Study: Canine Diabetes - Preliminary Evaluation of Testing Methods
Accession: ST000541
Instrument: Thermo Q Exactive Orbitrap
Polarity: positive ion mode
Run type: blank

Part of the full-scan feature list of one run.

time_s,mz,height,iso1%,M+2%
770,92.006,7.2e4,-,-
771,249.182,2.2e5,-,-
771,83.517,1.2e5,-,-
771,131.552,9.5e4,-,-
771,227.200,2.1e5,-,-
771,88.509,1.4e5,-,-
772,227.127,8.6e4,-,-
772,338.289,8.0e4,-,-
772,92.006,7.3e4,-,-
772,572.434,7.1e4,41,-
772,227.163,1.3e5,-,-
772,258.278,8.9e4,-,-
772,196.016,6.7e4,-,-
772,111.054,9.3e4,-,-
773,82.022,3.3e5,-,-
773,70.012,2.7e5,-,-
773,99.014,2.2e5,-,-
773,251.163,2.8e5,14,-
774,89.008,5.4e5,-,-
774,299.218,3.3e5,21,-
774,294.263,2.3e5,18,-
774,277.236,1.7e5,-,-
774,110.988,2.0e5,-,-
774,90.008,1.6e5,-,-
774,88.509,1.4e5,-,-
774,73.532,1.1e5,-,-
775,401.286,9.0e4,-,-
775,82.019,7.5e4,-,-
775,92.503,2.1e5,-,-
775,528.409,1.3e5,34,-
775,286.310,8.2e4,-,-
775,109.989,8.1e4,-,-
775,111.985,7.4e4,-,-
775,102.062,1.6e5,-,-
775,89.008,4.9e5,-,-
775,88.509,1.3e5,-,-
775,234.161,8.0e4,-,-
776,92.006,9.5e4,-,-
776,109.990,8.8e4,-,-
776,112.050,8.5e4,-,-
776,230.247,7.4e4,-,-
776,274.273,7.5e4,-,-
776,307.187,9.0e4,-,-
777,89.008,5.1e5,-,-
777,185.153,3.5e5,13,-
777,265.179,1.5e5,-,-
777,198.624,9.4e4,-,-
777,229.121,3.2e5,-,-
777,339.250,2.5e5,17,-
777,414.214,1.1e5,37,50
777,248.637,7.5e4,-,-
777,227.123,2.8e5,30,-
777,263.236,1.3e5,-,-
777,226.625,9.8e4,-,-
777,250.237,7.8e4,-,-
777,396.241,6.6e4,-,-
777,233.210,3.3e5,14,-
777,167.143,9.4e4,-,-
777,117.028,1.0e5,-,-
777,229.623,9.2e4,-,-
778,484.383,2.7e5,30,-
778,92.006,8.4e4,-,-
778,89.008,5.8e5,-,-
778,111.054,9.5e4,-,-
778,88.509,1.5e5,-,-
778,215.164,1.0e5,-,-
779,99.014,2.2e5,-,-
779,123.045,8.7e4,-,-
779,110.052,6.8e4,-,-
780,233.189,4.8e5,16,-
780,213.982,7.9e4,-,-
780,70.991,1.3e5,-,-
780,440.357,3.7e5,28,-
780,445.312,1.1e5,-,-
780,423.330,7.4e4,-,-
780,185.626,1.0e5,-,-
781,227.200,1.4e5,-,-
781,250.118,5.7e5,12,-
781,183.988,9.1e4,-,-
781,88.509,1.6e5,-,-
781,102.066,1.0e5,-,-
781,223.169,8.2e4,-,-
782,112.048,9.0e4,-,-
782,190.098,8.8e4,-,-
782,70.991,1.3e5,-,-
782,241.179,7.6e4,-,-
782,259.190,4.8e5,18,-
782,123.045,7.9e4,-,-
783,88.509,1.4e5,-,-
783,70.991,1.2e5,-,-
783,396.331,5.0e5,21,-
783,197.189,2.6e5,-,-
783,99.014,2.4e5,-,-
783,379.304,1.1e5,38,-
783,110.990,2.3e5,-,-
784,401.286,2.1e5,28,-
784,70.991,1.3e5,-,-
784,172.990,8.7e4,-,-
784,82.019,7.3e4,-,-
784,131.552,9.2e4,-,-
785,92.503,1.8e5,-,-
785,266.937,1.1e5,-,-
785,83.517,1.1e5,-,-
785,315.252,6.8e4,-,-
786,70.012,2.4e5,-,-
786,357.260,3.6e5,17,-
786,335.278,2.7e5,22,-
786,88.509,1.3e5,-,-
786,528.409,9.4e4,-,-
787,352.305,5.7e5,21,-
787,100.033,6.9e4,-,-
787,111.053,1.7e5,-,-
787,91.008,2.8e5,-,-
787,102.061,1.4e5,-,-
787,92.006,8.7e4,-,-
787,121.023,6.7e4,-,-
788,217.122,1.7e5,-,-
788,196.151,8.2e4,-,-
788,295.189,4.9e5,19,-
788,208.098,1.1e5,-,-
788,83.517,9.5e4,-,-
788,197.153,3.0e5,-,-
788,154.967,6.7e4,-,-
788,92.503,2.4e5,-,-
789,484.383,1.5e5,27,-
789,308.278,4.7e5,18,-
789,291.252,3.1e5,18,-
789,92.006,7.5e4,-,-
790,93.503,8.7e4,-,-
790,102.066,8.4e4,-,-
790,70.991,1.6e5,-,-
790,70.012,2.0e5,-,-
790,178.990,9.6e4,-,-
791,110.050,8.8e4,-,-
791,221.116,7.1e4,-,-
791,440.357,2.1e5,28,-
792,92.006,8.9e4,-,-
792,123.045,8.0e4,-,-
792,77.998,1.3e5,-,-
792,163.075,7.4e4,-,-
792,269.208,3.2e5,16,-
792,253.179,8.6e4,-,-
792,88.509,1.5e5,-,-
792,247.226,1.4e5,25,-
793,90.009,1.8e5,-,-
793,309.282,7.6e4,-,-
794,109.988,8.1e4,-,-
794,92.006,1.2e5,-,-
794,417.167,8.8e4,-,-
794,102.065,9.3e4,-,-
794,401.286,1.5e5,-,-
794,379.304,7.2e4,-,-
794,396.331,3.0e5,23,-
794,70.012,2.0e5,-,-
795,207.501,1.4e5,-,-
795,123.045,7.3e4,-,-
796,77.999,1.6e5,-,-
796,315.252,6.7e4,-,-
796,255.231,1.6e5,-,-
796,92.503,2.4e5,-,-
797,70.991,1.4e5,-,-
797,92.006,9.9e4,-,-
797,297.242,7.2e4,-,-
797,91.008,2.9e5,-,-
797,137.037,1.4e5,-,-
797,259.190,1.1e5,-,-
797,102.065,7.8e4,-,-
797,123.045,7.1e4,-,-
797,224.011,1.4e5,-,-
797,129.055,7.4e4,-,-
798,352.305,3.7e5,20,-
798,70.991,1.4e5,-,-
798,225.184,9.9e4,-,-
798,88.509,1.4e5,-,-
798,335.278,1.7e5,-,-
798,194.005,8.9e4,-,-
798,91.027,2.5e5,-,-
798,357.260,2.0e5,22,-
799,99.014,2.3e5,-,-
799,90.009,1.4e5,-,-
799,92.006,9.5e4,-,-
799,78.999,9.5e4,-,-
799,186.987,7.1e4,-,-
799,108.023,2.2e5,-,-
799,167.998,2.9e5,-,-
800,181.996,8.9e4,-,-
800,126.972,8.5e4,-,-
800,97.514,2.9e5,-,-
800,311.125,1.4e5,-,-
800,261.465,8.1e4,-,-
800,383.166,1.6e5,-,-
800,313.234,3.4e5,21,-
800,193.122,7.5e4,-,-
800,221.117,1.2e5,-,-
800,92.006,8.1e4,-,-
801,308.279,3.0e5,18,-
801,92.503,2.1e5,-,-
801,291.252,2.0e5,20,-
801,209.189,6.7e4,-,-
801,180.989,1.2e5,-,-
